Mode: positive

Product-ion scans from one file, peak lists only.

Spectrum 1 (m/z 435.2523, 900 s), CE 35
mass_to_charge: [130.088, 144.104, 153.130, 171.141, 255.149, 256.152, 256.169, 260.135, 300.204, 300.226, 306.182, 314.219, 314.242, 348.204, 348.232, 359.136, 359.164, 374.219, 374.249, 376.161, 376.192]
I: [63, 195, 165, 104, 999, 92, 196, 60, 102, 190, 44, 64, 309, 103, 257, 77, 135, 115, 195, 95, 170]

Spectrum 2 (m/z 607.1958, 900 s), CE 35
mass_to_charge: [178.032, 386.106, 431.105, 431.163, 432.166, 562.137, 589.333]
I: [104, 58, 45, 999, 145, 227, 67]

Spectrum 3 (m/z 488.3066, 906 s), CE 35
mass_to_charge: [300.834, 312.121, 313.164, 318.845, 471.224, 471.279, 472.284]
I: [52, 40, 80, 74, 216, 999, 133]

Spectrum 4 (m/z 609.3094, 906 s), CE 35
mass_to_charge: [355.069, 399.126, 420.784, 421.104, 432.166, 433.161, 510.829, 564.140, 609.308]
I: [12, 25, 24, 18, 10, 9, 37, 11, 999]

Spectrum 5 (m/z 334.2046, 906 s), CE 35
mass_to_charge: [161.135, 203.148, 221.145, 221.159, 239.155, 239.170, 253.115, 253.133, 271.124, 271.144, 289.155, 299.066, 299.177, 300.158, 300.180, 315.145, 316.013, 316.036, 316.107, 316.129, 316.145, 317.076, 317.092, 317.115, 317.147, 317.164, 317.188]
I: [55, 58, 78, 156, 110, 216, 68, 115, 84, 195, 59, 46, 999, 64, 105, 52, 44, 70, 59, 77, 63, 44, 44, 60, 61, 131, 184]

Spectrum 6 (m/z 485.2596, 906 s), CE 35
mass_to_charge: [147.065, 147.102, 175.096, 177.112, 191.091, 207.123, 209.138, 219.123, 221.138, 233.102, 235.118, 251.149, 253.128, 253.165, 277.128, 279.144, 295.175, 297.155, 297.191, 309.168, 321.154, 323.170, 339.201, 341.181, 359.206, 365.181, 367.196, 383.228, 397.207, 399.222, 409.207, 411.222, 427.254, 455.249, 456.253, 467.249]
I: [169, 246, 128, 137, 322, 246, 140, 101, 109, 116, 892, 205, 124, 213, 149, 744, 271, 186, 181, 156, 156, 733, 280, 128, 144, 144, 519, 265, 121, 309, 129, 361, 566, 999, 145, 193]

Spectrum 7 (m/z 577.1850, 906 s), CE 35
mass_to_charge: [178.032, 296.074, 298.090, 341.132, 356.095, 400.269, 401.152, 402.156, 472.106, 532.127, 533.130, 561.312]
I: [310, 62, 42, 57, 102, 43, 999, 147, 103, 564, 93, 42]

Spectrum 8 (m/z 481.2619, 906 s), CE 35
mass_to_charge: [305.143, 423.142, 423.178, 424.181, 437.252]
I: [43, 617, 999, 62, 188]

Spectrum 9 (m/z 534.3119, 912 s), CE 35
mass_to_charge: [177.115, 191.095, 207.127, 221.143, 265.172, 279.132, 279.152, 309.177, 309.200, 323.156, 323.180, 353.228, 367.179, 367.209, 385.220, 411.202, 411.237, 415.233, 415.269, 429.212, 429.249, 455.266, 471.255, 473.234, 473.278, 500.299, 518.310, 518.348]
I: [72, 49, 41, 59, 56, 55, 109, 41, 74, 86, 158, 49, 68, 112, 45, 61, 100, 49, 80, 74, 118, 43, 115, 85, 129, 61, 999, 58]

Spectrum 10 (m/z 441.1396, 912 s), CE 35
mass_to_charge: [137.060, 151.075, 264.124, 264.159, 265.052, 265.072, 265.107, 265.142, 266.110, 313.092, 315.180, 381.005, 396.953, 399.017, 422.933, 423.130]
I: [288, 78, 53, 90, 74, 45, 999, 231, 90, 130, 124, 82, 249, 121, 42, 44]

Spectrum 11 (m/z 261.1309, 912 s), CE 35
mass_to_charge: [109.076, 121.076, 129.066, 130.050, 183.047, 188.118, 201.127, 202.086, 213.057, 215.107, 216.102, 216.113, 216.149, 217.117, 218.914, 219.898, 225.057, 233.106, 233.128, 237.908, 242.139, 243.014, 243.068, 243.081, 243.101, 243.115, 243.138, 244.096, 255.919, 261.130]
I: [53, 43, 59, 72, 66, 51, 69, 92, 77, 41, 163, 230, 51, 41, 45, 847, 70, 113, 61, 999, 204, 130, 117, 55, 429, 71, 353, 278, 68, 59]

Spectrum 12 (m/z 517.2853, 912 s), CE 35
mass_to_charge: [175.100, 207.127, 219.128, 235.108, 251.139, 265.153, 265.172, 283.183, 295.162, 295.183, 297.163, 327.211, 339.186, 339.212, 341.191, 353.229, 367.179, 383.209, 383.241, 385.189, 385.221, 397.257, 411.202, 415.233, 427.270, 429.211, 455.225, 455.266, 459.256, 459.298, 472.259, 472.302, 474.281, 499.248, 500.252, 500.299]
I: [334, 593, 147, 151, 163, 198, 396, 259, 178, 323, 231, 191, 157, 279, 262, 295, 332, 158, 264, 176, 306, 162, 278, 388, 155, 469, 145, 226, 163, 248, 160, 252, 178, 999, 258, 393]

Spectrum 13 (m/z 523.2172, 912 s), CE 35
mass_to_charge: [147.046, 161.062, 187.079, 197.064, 199.079, 201.095, 211.080, 213.096, 214.099, 237.096, 251.096, 251.113, 265.129, 275.151, 293.128, 294.144, 294.165, 311.150, 311.173, 312.154, 312.177, 329.159, 330.163, 330.188, 505.227]
I: [180, 158, 76, 86, 99, 40, 69, 754, 57, 71, 55, 118, 54, 80, 44, 57, 112, 639, 266, 63, 114, 999, 109, 198, 45]

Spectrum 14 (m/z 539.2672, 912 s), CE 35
mass_to_charge: [481.204]
I: [999]

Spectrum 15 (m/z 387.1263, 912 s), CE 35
mass_to_charge: [211.099, 212.102, 344.979, 345.006, 371.210, 371.240]
I: [999, 60, 58, 92, 86, 143]

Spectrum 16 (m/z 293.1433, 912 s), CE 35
mass_to_charge: [249.117, 271.130]
I: [116, 999]

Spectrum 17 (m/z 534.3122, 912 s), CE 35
mass_to_charge: [517.257, 518.310]
I: [999, 88]

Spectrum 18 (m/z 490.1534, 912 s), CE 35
mass_to_charge: [314.121, 315.122, 380.134, 455.249, 473.259, 474.263]
I: [222, 42, 202, 44, 999, 77]

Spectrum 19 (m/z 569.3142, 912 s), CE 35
mass_to_charge: [525.287, 569.314]
I: [8, 999]

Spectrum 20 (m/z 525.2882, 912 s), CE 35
mass_to_charge: [525.213]
I: [999]

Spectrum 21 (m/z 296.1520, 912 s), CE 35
mass_to_charge: [103.040, 111.043, 132.014, 133.068, 149.063, 168.052, 199.089, 237.036, 237.118, 251.170, 251.186, 255.037, 255.062, 255.105, 255.122, 267.107, 268.989, 269.007, 273.020, 273.050, 273.117, 273.137, 273.856, 273.951, 274.121, 277.133, 277.152, 277.170, 278.130, 279.059, 279.073, 279.092, 279.112, 279.134, 279.151, 279.167]
I: [126, 124, 797, 133, 177, 790, 82, 118, 78, 104, 104, 77, 299, 476, 497, 169, 302, 277, 549, 400, 999, 829, 111, 180, 123, 276, 239, 136, 143, 179, 115, 493, 312, 150, 274, 243]

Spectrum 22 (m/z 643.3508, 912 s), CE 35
mass_to_charge: [433.236, 544.920, 643.351]
I: [12, 6, 999]

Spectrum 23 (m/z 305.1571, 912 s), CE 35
mass_to_charge: [166.086, 168.102, 180.102, 181.105, 244.917, 245.165, 281.876, 287.127, 287.177, 305.158]
I: [457, 105, 999, 61, 59, 162, 45, 74, 103, 65]

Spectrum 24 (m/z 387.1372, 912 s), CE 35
mass_to_charge: [150.040, 178.026, 179.039, 207.063, 233.080, 297.086, 327.101, 327.126, 356.079]
I: [46, 134, 72, 45, 42, 50, 45, 51, 999]

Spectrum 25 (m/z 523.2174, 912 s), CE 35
mass_to_charge: [147.046, 161.063, 197.064, 199.080, 213.083, 213.096, 251.113, 275.151, 293.141, 293.162, 294.165, 311.151, 311.173, 312.177, 329.185, 330.163, 330.189]
I: [99, 95, 49, 61, 178, 418, 67, 42, 148, 538, 63, 353, 144, 69, 999, 57, 107]

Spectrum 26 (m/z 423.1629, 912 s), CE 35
mass_to_charge: [187.112, 229.143, 246.113, 246.149, 247.059, 247.095, 247.131, 247.153, 248.129, 321.122, 325.097, 334.818, 336.086, 351.111, 363.112, 364.167, 365.158, 381.120, 405.122, 405.154, 405.190]
I: [93, 62, 89, 309, 84, 999, 706, 79, 114, 150, 68, 165, 43, 73, 120, 69, 145, 192, 73, 110, 58]

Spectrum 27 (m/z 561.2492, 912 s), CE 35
mass_to_charge: [193.049, 195.053, 195.064, 221.081, 237.061, 237.077, 243.110, 243.126, 253.109, 281.105, 283.121, 287.134, 287.155, 297.137, 309.115, 327.124, 327.149, 331.158, 331.183, 353.138, 353.166, 371.148, 397.195, 415.171, 415.206, 433.220, 433.257, 459.236, 493.282, 517.203, 517.233, 517.258, 521.279, 541.267, 543.209, 543.262]
I: [209, 138, 353, 270, 172, 384, 253, 295, 186, 135, 333, 234, 459, 183, 186, 260, 463, 214, 371, 187, 326, 475, 173, 198, 323, 137, 139, 832, 179, 155, 190, 999, 894, 130, 604, 905]

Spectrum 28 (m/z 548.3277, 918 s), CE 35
mass_to_charge: [177.115, 191.095, 207.127, 221.143, 235.108, 235.123, 265.171, 279.132, 279.151, 309.177, 309.200, 323.155, 323.180, 367.179, 367.208, 373.162, 373.181, 373.211, 411.203, 411.237, 415.269, 429.211, 429.248, 471.255, 471.298, 473.235, 473.278, 490.194, 499.248, 499.295, 503.326, 517.199, 518.261, 518.310, 531.235, 531.286]
I: [83, 68, 61, 86, 95, 206, 82, 69, 134, 50, 91, 101, 181, 71, 117, 54, 254, 999, 58, 103, 80, 74, 118, 122, 179, 84, 121, 72, 221, 344, 63, 88, 370, 551, 118, 166]

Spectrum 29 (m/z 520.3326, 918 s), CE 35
mass_to_charge: [177.115, 265.171, 309.177, 309.200, 353.228, 397.256, 415.233, 415.269, 459.256, 459.298, 485.315, 504.283, 504.330]
I: [55, 55, 44, 85, 53, 50, 54, 73, 73, 105, 61, 647, 999]

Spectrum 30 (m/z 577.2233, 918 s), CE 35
mass_to_charge: [211.039, 237.055, 243.126, 255.043, 255.067, 269.083, 281.064, 281.084, 287.134, 287.154, 299.066, 299.095, 313.067, 325.088, 325.112, 331.183, 343.123, 357.095, 369.112, 369.141, 387.120, 387.152, 431.181, 476.170, 476.214, 517.257, 517.307, 518.310, 521.228, 521.279, 533.159, 533.211, 537.201, 537.254, 559.181, 559.236]
I: [240, 128, 95, 214, 894, 95, 252, 510, 114, 219, 181, 587, 116, 349, 649, 110, 217, 137, 96, 173, 166, 328, 134, 147, 249, 655, 999, 98, 139, 219, 251, 394, 317, 483, 166, 290]

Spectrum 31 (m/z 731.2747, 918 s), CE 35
mass_to_charge: [555.133, 556.125]
I: [999, 169]

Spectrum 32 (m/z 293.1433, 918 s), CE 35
mass_to_charge: [133.104, 145.105, 161.069, 183.072, 183.083, 196.080, 196.091, 205.085, 205.097, 218.092, 218.105, 227.097, 227.111, 233.062, 233.078, 240.104, 240.120, 247.125, 249.050, 249.109, 249.126, 249.142, 257.109, 257.126, 262.116, 262.134, 269.965, 272.123, 272.143, 275.081, 275.099, 275.118, 275.137, 276.112, 277.086, 277.106]
I: [150, 97, 117, 196, 200, 178, 190, 172, 208, 242, 255, 233, 228, 167, 121, 238, 247, 104, 98, 969, 999, 151, 108, 101, 203, 211, 108, 327, 334, 295, 287, 675, 587, 144, 224, 215]

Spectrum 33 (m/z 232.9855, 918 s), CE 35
mass_to_charge: [120.083, 152.074, 153.024, 175.981, 186.086, 186.096, 187.081, 187.106, 187.117, 189.038, 189.049, 192.934, 192.945, 204.002, 204.014, 205.092, 205.128, 206.991, 207.004, 207.060, 208.995, 209.883, 209.895, 209.976, 209.989, 210.003, 210.944, 210.957, 215.064, 215.076, 215.100, 215.113, 215.136, 215.150, 215.965, 215.978]
I: [122, 412, 999, 72, 73, 80, 85, 103, 125, 155, 162, 120, 126, 206, 209, 75, 90, 188, 203, 85, 85, 144, 169, 135, 204, 109, 165, 184, 103, 190, 272, 254, 100, 102, 111, 111]

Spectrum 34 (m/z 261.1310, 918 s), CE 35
mass_to_charge: [215.053, 215.065, 215.113, 216.107, 216.120, 217.110, 219.878, 219.891, 219.905, 220.012, 221.020, 233.062, 233.077, 233.158, 233.172, 234.071, 234.087, 237.876, 237.887, 237.900, 237.916, 237.985, 239.031, 239.067, 243.057, 243.072, 243.094, 243.108, 243.120, 243.130, 243.146, 244.089, 244.126, 249.062, 255.911, 255.928]
I: [66, 79, 76, 185, 210, 85, 136, 919, 999, 77, 66, 143, 159, 145, 151, 62, 75, 101, 191, 903, 910, 66, 61, 60, 134, 120, 228, 204, 147, 239, 152, 96, 89, 60, 60, 65]

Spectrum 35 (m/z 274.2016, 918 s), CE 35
mass_to_charge: [85.030, 85.103, 95.087, 196.106, 196.118, 213.121, 213.134, 215.121, 215.134, 216.124, 216.138, 229.115, 229.129, 232.969, 232.984, 233.006, 250.869, 250.886, 250.980, 251.005, 256.089, 257.109, 257.125]
I: [434, 64, 57, 220, 240, 76, 79, 999, 188, 72, 75, 42, 41, 113, 109, 42, 47, 49, 41, 56, 53, 70, 47]

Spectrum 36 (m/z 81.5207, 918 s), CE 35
mass_to_charge: [56.966, 67.510, 76.517, 79.019]
I: [999, 129, 169, 465]

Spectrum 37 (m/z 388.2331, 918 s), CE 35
mass_to_charge: [163.112, 167.107, 173.096, 191.107, 209.117, 211.130, 212.134, 227.128, 293.138, 294.142, 311.149, 364.928, 371.227, 382.939]
I: [47, 59, 49, 260, 103, 64, 61, 83, 999, 117, 181, 55, 260, 44]

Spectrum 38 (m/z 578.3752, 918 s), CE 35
mass_to_charge: [459.280, 503.306, 543.301, 547.332, 548.336, 561.312]
I: [47, 52, 48, 999, 126, 228]

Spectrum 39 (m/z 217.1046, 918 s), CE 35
mass_to_charge: [76.039, 84.081, 147.080, 157.101, 161.096, 171.117, 174.102, 175.075, 175.112, 176.070, 176.972, 189.091, 189.127, 190.086, 194.974, 198.113, 199.075, 199.112, 199.148, 200.071, 200.128]
I: [65, 42, 42, 75, 48, 118, 53, 64, 67, 67, 238, 88, 67, 52, 97, 90, 81, 176, 101, 54, 999]

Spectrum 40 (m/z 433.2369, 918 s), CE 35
mass_to_charge: [130.086, 144.102, 151.112, 169.122, 253.143, 254.147, 257.080, 298.201, 312.217, 314.233, 372.220, 374.163, 415.254, 416.210, 416.257]
I: [81, 126, 58, 70, 999, 98, 55, 348, 43, 60, 83, 214, 114, 60, 50]
